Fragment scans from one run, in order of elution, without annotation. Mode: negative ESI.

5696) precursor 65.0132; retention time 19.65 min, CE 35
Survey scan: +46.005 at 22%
mz 64.005, i 3
mz 65.013, i 100

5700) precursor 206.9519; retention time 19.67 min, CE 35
mz 74.993, i 1
mz 132.983, i 7
mz 206.952, i 100

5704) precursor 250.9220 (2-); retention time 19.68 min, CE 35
mz 215.937, i 50
mz 217.029, i 32
mz 224.942, i 65
mz 225.442, i 25
mz 232.952, i 27
mz 237.932, i 60
mz 238.433, i 29
mz 250.922, i 27
mz 268.966, i 36
mz 276.943, i 100

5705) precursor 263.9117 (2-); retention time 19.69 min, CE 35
mz 215.937, i 48
mz 216.437, i 28
mz 224.943, i 92
mz 228.927, i 30
mz 237.933, i 100
mz 238.433, i 26
mz 250.922, i 85
mz 251.422, i 32
mz 259.927, i 36
mz 263.912, i 31

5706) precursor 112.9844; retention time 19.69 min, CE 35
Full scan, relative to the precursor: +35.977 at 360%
mz 68.995, i 100
mz 71.024, i 2
mz 112.984, i 4

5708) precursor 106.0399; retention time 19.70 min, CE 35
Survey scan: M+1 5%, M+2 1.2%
mz 59.995, i 1
mz 64.018, i 12
mz 65.013, i 14
mz 79.029, i 1
mz 106.040, i 100

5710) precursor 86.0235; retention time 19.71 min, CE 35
mz 60.882, i 5
mz 69.693, i 4
mz 74.791, i 5
mz 78.124, i 4
mz 86.024, i 100

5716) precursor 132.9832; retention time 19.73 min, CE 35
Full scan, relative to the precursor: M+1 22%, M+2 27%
mz 65.013, i 1
mz 67.029, i 1
mz 74.993, i 8
mz 91.029, i 2
mz 93.000, i 2
mz 106.040, i 1
mz 132.983, i 100

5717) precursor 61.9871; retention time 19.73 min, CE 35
mz 60.992, i 1
mz 61.987, i 100
mz 61.995, i 49

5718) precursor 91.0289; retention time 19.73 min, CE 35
mz 50.002, i 18
mz 58.969, i 2
mz 59.068, i 2
mz 59.966, i 2
mz 64.018, i 3
mz 71.935, i 2
mz 74.990, i 31
mz 91.029, i 100

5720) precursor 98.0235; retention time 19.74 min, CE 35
mz 52.916, i 2
mz 66.009, i 4
mz 70.029, i 3
mz 98.024, i 100

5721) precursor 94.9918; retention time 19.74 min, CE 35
mz 76.969, i 100
mz 94.992, i 37

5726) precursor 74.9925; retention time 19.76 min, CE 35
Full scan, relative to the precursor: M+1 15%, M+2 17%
mz 74.993, i 100

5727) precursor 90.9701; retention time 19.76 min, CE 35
mz 50.002, i 4
mz 54.981, i 1
mz 57.087, i 1
mz 64.018, i 2
mz 74.990, i 9
mz 78.905, i 1
mz 85.899, i 1
mz 90.970, i 100

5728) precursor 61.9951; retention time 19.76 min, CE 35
mz 60.992, i 1
mz 61.987, i 100
mz 61.995, i 51

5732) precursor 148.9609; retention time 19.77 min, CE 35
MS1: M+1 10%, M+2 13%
mz 74.993, i 54
mz 75.993, i 1
mz 90.970, i 1
mz 106.040, i 2
mz 148.961, i 100

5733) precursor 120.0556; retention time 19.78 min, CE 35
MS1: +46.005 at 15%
mz 65.013, i 2
mz 65.881, i 1
mz 79.029, i 3
mz 93.008, i 2
mz 94.072, i 1
mz 94.992, i 6
mz 100.935, i 1
mz 104.966, i 1
mz 107.016, i 1
mz 120.056, i 100

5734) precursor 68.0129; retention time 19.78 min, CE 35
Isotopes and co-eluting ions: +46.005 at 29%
mz 50.002, i 40
mz 65.997, i 3
mz 68.013, i 100

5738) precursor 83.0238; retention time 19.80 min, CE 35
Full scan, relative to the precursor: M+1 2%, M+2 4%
mz 56.000, i 1
mz 65.013, i 2
mz 68.000, i 1
mz 83.024, i 100

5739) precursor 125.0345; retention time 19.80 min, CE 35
mz 53.064, i 18
mz 57.938, i 17
mz 65.997, i 33
mz 66.042, i 19
mz 67.029, i 65
mz 68.013, i 17
mz 74.965, i 17
mz 84.008, i 23
mz 125.035, i 100

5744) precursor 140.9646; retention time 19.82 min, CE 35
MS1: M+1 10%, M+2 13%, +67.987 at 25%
mz 63.961, i 4
mz 74.993, i 100
mz 99.055, i 2

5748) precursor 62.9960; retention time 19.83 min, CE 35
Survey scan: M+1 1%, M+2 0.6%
mz 60.992, i 1
mz 62.996, i 100

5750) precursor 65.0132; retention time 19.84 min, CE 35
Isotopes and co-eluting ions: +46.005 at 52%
mz 64.006, i 2
mz 64.969, i 1
mz 65.013, i 100

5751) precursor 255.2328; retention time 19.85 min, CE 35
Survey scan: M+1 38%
mz 74.993, i 3
mz 207.948, i 3
mz 228.933, i 1
mz 228.945, i 2
mz 229.944, i 1
mz 241.923, i 3
mz 241.935, i 3
mz 242.922, i 1
mz 250.940, i 3
mz 255.233, i 100

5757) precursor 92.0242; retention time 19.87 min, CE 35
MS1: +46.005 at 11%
mz 50.002, i 7
mz 65.013, i 100
mz 92.024, i 65

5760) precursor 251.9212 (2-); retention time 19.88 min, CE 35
mz 203.947, i 35
mz 216.438, i 32
mz 216.937, i 60
mz 225.443, i 66
mz 225.942, i 87
mz 226.442, i 40
mz 238.931, i 100
mz 239.433, i 33
mz 251.921, i 31
mz 277.944, i 51

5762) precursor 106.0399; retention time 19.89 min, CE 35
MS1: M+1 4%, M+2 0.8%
mz 64.018, i 10
mz 65.013, i 15
mz 79.029, i 1
mz 106.040, i 100

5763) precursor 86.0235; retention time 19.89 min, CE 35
mz 57.497, i 4
mz 66.176, i 4
mz 66.248, i 4
mz 68.013, i 7
mz 86.024, i 100

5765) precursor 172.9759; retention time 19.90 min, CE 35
mz 74.993, i 12
mz 90.970, i 3
mz 131.082, i 100
mz 132.056, i 4
mz 132.983, i 24
mz 146.035, i 3
mz 154.959, i 5
mz 156.077, i 4
mz 172.976, i 20

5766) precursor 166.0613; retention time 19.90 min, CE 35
mz 65.013, i 4
mz 74.993, i 18
mz 79.956, i 100
mz 80.964, i 10
mz 81.045, i 9
mz 82.040, i 7
mz 97.040, i 13
mz 124.051, i 20
mz 125.035, i 5
mz 139.050, i 7

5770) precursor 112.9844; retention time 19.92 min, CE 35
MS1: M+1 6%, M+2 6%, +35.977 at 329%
mz 68.995, i 100
mz 71.024, i 4
mz 112.984, i 4

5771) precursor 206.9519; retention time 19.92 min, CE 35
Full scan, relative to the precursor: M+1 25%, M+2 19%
mz 74.993, i 1
mz 132.983, i 7
mz 188.941, i 1
mz 206.952, i 100

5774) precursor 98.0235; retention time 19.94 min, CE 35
mz 66.009, i 2
mz 70.029, i 3
mz 74.965, i 2
mz 79.091, i 2
mz 80.013, i 2
mz 80.024, i 2
mz 84.945, i 2
mz 98.024, i 100

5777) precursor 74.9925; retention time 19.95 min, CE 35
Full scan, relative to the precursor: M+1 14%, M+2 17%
mz 74.993, i 100

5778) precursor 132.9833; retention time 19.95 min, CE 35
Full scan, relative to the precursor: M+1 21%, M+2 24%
mz 65.013, i 1
mz 74.993, i 8
mz 91.029, i 1
mz 92.032, i 1
mz 93.000, i 1
mz 106.040, i 1
mz 132.983, i 100

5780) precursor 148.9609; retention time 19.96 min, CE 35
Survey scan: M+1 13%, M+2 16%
mz 74.993, i 58
mz 75.993, i 2
mz 90.970, i 1
mz 106.040, i 2
mz 148.961, i 100

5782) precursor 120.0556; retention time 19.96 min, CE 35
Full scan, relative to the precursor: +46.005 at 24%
mz 54.020, i 1
mz 65.013, i 4
mz 65.997, i 1
mz 74.917, i 1
mz 79.029, i 4
mz 93.008, i 2
mz 94.992, i 6
mz 104.856, i 1
mz 105.032, i 1
mz 120.056, i 100

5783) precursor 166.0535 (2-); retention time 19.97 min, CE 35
mz 74.993, i 6
mz 79.956, i 30
mz 81.045, i 4
mz 82.040, i 5
mz 97.040, i 6
mz 124.051, i 8
mz 139.050, i 5
mz 166.054, i 100
mz 216.995, i 6
mz 217.008, i 4

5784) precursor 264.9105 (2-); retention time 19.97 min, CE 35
mz 216.936, i 28
mz 225.941, i 48
mz 229.926, i 18
mz 238.433, i 18
mz 238.931, i 40
mz 251.921, i 45
mz 252.421, i 15
mz 290.922, i 100
mz 308.933, i 39
mz 316.902, i 24

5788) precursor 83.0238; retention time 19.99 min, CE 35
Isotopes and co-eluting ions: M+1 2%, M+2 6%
mz 65.013, i 2
mz 65.997, i 1
mz 68.000, i 1
mz 83.024, i 100

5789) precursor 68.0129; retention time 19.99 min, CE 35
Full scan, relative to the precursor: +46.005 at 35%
mz 50.002, i 36
mz 65.997, i 4
mz 68.013, i 100

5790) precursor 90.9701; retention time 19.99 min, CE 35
mz 50.002, i 6
mz 51.038, i 1
mz 59.966, i 1
mz 64.018, i 1
mz 74.990, i 10
mz 90.970, i 100

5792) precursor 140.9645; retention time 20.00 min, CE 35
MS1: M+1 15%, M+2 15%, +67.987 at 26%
mz 63.961, i 4
mz 74.993, i 100
mz 140.965, i 2

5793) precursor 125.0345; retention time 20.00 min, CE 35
mz 58.029, i 33
mz 65.997, i 52
mz 67.029, i 48
mz 68.013, i 21
mz 74.952, i 17
mz 118.028, i 19
mz 125.035, i 100

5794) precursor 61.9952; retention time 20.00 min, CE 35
mz 60.992, i 1
mz 61.987, i 100
mz 61.995, i 53

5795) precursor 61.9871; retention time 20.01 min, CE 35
mz 60.992, i 1
mz 61.987, i 100
mz 61.995, i 51

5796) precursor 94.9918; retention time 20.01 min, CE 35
mz 76.969, i 100
mz 94.992, i 36

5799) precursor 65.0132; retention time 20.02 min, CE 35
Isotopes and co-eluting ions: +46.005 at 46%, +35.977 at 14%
mz 64.005, i 2
mz 65.013, i 100

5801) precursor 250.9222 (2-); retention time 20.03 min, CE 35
mz 202.947, i 34
mz 215.937, i 45
mz 224.942, i 80
mz 225.443, i 38
mz 232.952, i 31
mz 237.932, i 65
mz 238.432, i 40
mz 250.922, i 30
mz 268.965, i 36
mz 276.943, i 100

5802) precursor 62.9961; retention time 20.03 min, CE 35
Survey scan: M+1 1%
mz 60.992, i 1
mz 62.996, i 100

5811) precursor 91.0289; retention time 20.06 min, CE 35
mz 50.002, i 21
mz 59.966, i 5
mz 63.958, i 2
mz 64.018, i 3
mz 73.894, i 3
mz 74.990, i 41
mz 91.029, i 100

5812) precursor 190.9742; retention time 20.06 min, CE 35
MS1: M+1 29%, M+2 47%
mz 74.993, i 1
mz 90.970, i 1
mz 132.983, i 1
mz 134.981, i 1
mz 150.959, i 1
mz 164.939, i 4
mz 172.964, i 1
mz 190.974, i 100

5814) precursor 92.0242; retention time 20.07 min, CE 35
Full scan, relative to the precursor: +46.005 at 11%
mz 50.002, i 5
mz 65.013, i 100
mz 92.024, i 61

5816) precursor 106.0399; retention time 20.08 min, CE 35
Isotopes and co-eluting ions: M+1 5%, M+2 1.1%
mz 64.018, i 10
mz 65.013, i 14
mz 66.892, i 1
mz 79.029, i 1
mz 86.010, i 1
mz 106.040, i 100

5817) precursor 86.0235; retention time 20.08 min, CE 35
mz 60.894, i 4
mz 68.946, i 4
mz 68.992, i 4
mz 69.072, i 4
mz 79.909, i 4
mz 86.024, i 100

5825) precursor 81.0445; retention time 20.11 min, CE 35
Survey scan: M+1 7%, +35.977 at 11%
mz 64.018, i 5
mz 65.013, i 18
mz 71.944, i 1
mz 81.045, i 100

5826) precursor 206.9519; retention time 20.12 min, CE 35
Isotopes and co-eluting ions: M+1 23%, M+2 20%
mz 74.993, i 1
mz 132.983, i 7
mz 206.952, i 100

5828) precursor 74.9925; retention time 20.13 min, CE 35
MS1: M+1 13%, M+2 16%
mz 74.993, i 100

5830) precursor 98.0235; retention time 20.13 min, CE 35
mz 66.009, i 4
mz 66.045, i 2
mz 70.029, i 4
mz 82.095, i 2
mz 82.108, i 2
mz 98.024, i 100

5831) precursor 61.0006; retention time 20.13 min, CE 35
mz 60.992, i 100

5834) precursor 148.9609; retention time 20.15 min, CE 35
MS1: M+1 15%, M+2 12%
mz 74.993, i 57
mz 75.993, i 1
mz 106.040, i 3
mz 148.961, i 100

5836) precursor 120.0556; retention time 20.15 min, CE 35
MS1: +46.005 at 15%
mz 65.013, i 4
mz 65.997, i 1
mz 79.029, i 3
mz 86.032, i 1
mz 93.008, i 2
mz 93.034, i 1
mz 93.045, i 2
mz 94.992, i 8
mz 120.056, i 100

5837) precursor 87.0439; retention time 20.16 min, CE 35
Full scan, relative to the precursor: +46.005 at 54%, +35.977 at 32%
mz 51.069, i 3
mz 61.062, i 3
mz 69.052, i 3
mz 75.026, i 4
mz 87.044, i 100

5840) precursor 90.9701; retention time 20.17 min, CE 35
mz 50.002, i 4
mz 61.942, i 1
mz 64.018, i 1
mz 72.880, i 1
mz 72.897, i 1
mz 74.990, i 10
mz 86.012, i 1
mz 90.970, i 100

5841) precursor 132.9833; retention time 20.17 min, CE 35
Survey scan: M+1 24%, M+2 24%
mz 65.013, i 1
mz 74.993, i 9
mz 91.029, i 2
mz 93.000, i 1
mz 106.040, i 2
mz 132.983, i 100

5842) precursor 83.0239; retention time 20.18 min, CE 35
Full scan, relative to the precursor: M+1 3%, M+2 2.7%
mz 65.013, i 2
mz 83.024, i 100

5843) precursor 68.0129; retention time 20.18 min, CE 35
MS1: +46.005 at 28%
mz 50.002, i 36
mz 65.997, i 3
mz 68.013, i 100

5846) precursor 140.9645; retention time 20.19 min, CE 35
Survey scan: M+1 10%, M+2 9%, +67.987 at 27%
mz 63.961, i 4
mz 74.993, i 100
mz 75.993, i 2

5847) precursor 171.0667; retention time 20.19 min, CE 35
mz 65.013, i 5
mz 74.993, i 28
mz 90.970, i 6
mz 131.082, i 100
mz 132.056, i 8
mz 132.983, i 55
mz 133.984, i 6
mz 146.035, i 5
mz 154.959, i 12
mz 156.077, i 4

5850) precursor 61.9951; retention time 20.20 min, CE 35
mz 60.992, i 1
mz 61.987, i 100
mz 61.995, i 52

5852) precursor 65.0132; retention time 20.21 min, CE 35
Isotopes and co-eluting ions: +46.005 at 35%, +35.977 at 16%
mz 64.005, i 3
mz 65.013, i 100

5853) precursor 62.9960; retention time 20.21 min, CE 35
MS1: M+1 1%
mz 62.996, i 100

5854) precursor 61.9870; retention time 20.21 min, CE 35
mz 60.992, i 1
mz 61.987, i 100
mz 61.995, i 53

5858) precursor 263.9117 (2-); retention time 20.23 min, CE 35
mz 215.938, i 71
mz 216.438, i 26
mz 224.943, i 87
mz 228.927, i 38
mz 237.932, i 100
mz 238.433, i 27
mz 250.922, i 77
mz 251.423, i 34
mz 259.927, i 40
mz 263.912, i 30

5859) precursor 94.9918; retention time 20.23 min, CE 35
mz 76.969, i 100
mz 94.992, i 40

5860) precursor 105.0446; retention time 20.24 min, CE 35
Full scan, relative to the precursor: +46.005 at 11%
mz 64.018, i 29
mz 65.013, i 4
mz 76.990, i 2
mz 78.034, i 3
mz 105.045, i 100

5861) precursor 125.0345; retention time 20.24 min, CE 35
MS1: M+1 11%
mz 58.029, i 21
mz 65.997, i 64
mz 67.029, i 77
mz 74.922, i 24
mz 74.950, i 40
mz 74.953, i 25
mz 97.040, i 39
mz 116.960, i 23
mz 125.035, i 100

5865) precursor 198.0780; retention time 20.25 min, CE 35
mz 65.013, i 35
mz 74.993, i 51
mz 130.040, i 25
mz 132.983, i 69
mz 144.056, i 25
mz 157.051, i 26
mz 158.059, i 22
mz 171.067, i 100
mz 172.976, i 88
mz 198.078, i 34

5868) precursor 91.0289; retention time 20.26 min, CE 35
mz 50.002, i 19
mz 59.966, i 8
mz 64.018, i 5
mz 74.990, i 54
mz 91.029, i 100

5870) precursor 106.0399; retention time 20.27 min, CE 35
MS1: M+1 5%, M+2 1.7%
mz 64.018, i 10
mz 65.013, i 13
mz 106.040, i 100

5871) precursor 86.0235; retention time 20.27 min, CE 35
mz 52.645, i 3
mz 54.952, i 4
mz 65.987, i 5
mz 75.590, i 4
mz 86.024, i 100

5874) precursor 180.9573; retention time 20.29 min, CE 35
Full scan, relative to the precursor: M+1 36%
mz 74.993, i 100
mz 79.881, i 2
mz 82.040, i 3
mz 85.930, i 2
mz 140.965, i 38
mz 158.976, i 9
mz 180.957, i 4

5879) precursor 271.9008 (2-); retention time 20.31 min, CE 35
mz 212.075, i 57
mz 219.203, i 30
mz 223.926, i 25
mz 232.931, i 62
mz 233.432, i 18
mz 245.921, i 64
mz 258.911, i 100
mz 259.412, i 34
mz 267.915, i 17
mz 289.959, i 15

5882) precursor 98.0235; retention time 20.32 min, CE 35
mz 61.315, i 2
mz 61.354, i 2
mz 64.716, i 2
mz 66.442, i 2
mz 69.179, i 2
mz 70.029, i 3
mz 75.419, i 2
mz 81.840, i 1
mz 82.374, i 2
mz 98.024, i 100

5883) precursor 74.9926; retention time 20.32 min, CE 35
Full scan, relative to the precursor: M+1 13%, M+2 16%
mz 74.993, i 100

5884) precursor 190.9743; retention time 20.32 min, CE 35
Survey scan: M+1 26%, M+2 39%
mz 74.993, i 1
mz 90.970, i 1
mz 132.983, i 2
mz 150.958, i 1
mz 164.939, i 4
mz 172.964, i 1
mz 190.974, i 100

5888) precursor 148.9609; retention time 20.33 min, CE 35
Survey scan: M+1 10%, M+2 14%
mz 74.993, i 54
mz 75.993, i 2
mz 106.040, i 3
mz 148.961, i 100

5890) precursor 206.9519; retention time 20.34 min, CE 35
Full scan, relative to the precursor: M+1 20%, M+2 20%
mz 74.993, i 1
mz 132.983, i 7
mz 188.941, i 1
mz 206.952, i 100

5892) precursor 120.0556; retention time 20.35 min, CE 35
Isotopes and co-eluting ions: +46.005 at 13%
mz 58.045, i 1
mz 65.013, i 4
mz 65.997, i 2
mz 78.993, i 1
mz 79.029, i 4
mz 93.008, i 2
mz 94.992, i 7
mz 120.056, i 100

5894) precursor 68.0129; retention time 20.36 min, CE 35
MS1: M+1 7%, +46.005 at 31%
mz 50.002, i 36
mz 65.997, i 3
mz 68.013, i 100

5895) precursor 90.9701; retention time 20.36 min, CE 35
mz 50.002, i 4
mz 64.018, i 1
mz 74.990, i 10
mz 90.970, i 100

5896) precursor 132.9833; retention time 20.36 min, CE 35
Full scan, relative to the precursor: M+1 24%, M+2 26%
mz 65.013, i 1
mz 74.993, i 8
mz 91.029, i 1
mz 93.000, i 1
mz 106.040, i 1
mz 132.983, i 100

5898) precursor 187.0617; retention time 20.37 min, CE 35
mz 65.997, i 29
mz 74.993, i 52
mz 91.029, i 22
mz 121.051, i 47
mz 133.040, i 39
mz 145.051, i 21
mz 146.035, i 22
mz 160.051, i 100
mz 174.969, i 24
mz 187.062, i 86

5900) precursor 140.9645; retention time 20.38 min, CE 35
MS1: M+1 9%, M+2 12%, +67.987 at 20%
mz 63.961, i 4
mz 74.993, i 100
mz 99.055, i 2
mz 140.965, i 2

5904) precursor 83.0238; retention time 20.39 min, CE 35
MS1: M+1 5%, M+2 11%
mz 65.013, i 2
mz 65.997, i 1
mz 83.024, i 100

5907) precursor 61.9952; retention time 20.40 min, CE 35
mz 60.992, i 1
mz 61.987, i 100
mz 61.995, i 52

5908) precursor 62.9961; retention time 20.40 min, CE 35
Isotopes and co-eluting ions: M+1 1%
mz 62.996, i 100

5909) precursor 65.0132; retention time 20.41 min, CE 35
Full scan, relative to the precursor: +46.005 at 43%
mz 64.005, i 3
mz 65.013, i 100

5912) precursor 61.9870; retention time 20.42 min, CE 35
mz 60.992, i 1
mz 61.987, i 100
mz 61.995, i 55

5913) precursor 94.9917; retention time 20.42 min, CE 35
mz 68.013, i 2
mz 76.969, i 100
mz 94.992, i 41

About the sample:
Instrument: Q Exactive
Sample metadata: method: HILIC negative mode DDA; run type: standard; material: standard mix of compounds in water; chromatography: HILIC; SeQuant ZIC- pHILIC (150 x 2.1mm,5um); sample source: Standards
Title: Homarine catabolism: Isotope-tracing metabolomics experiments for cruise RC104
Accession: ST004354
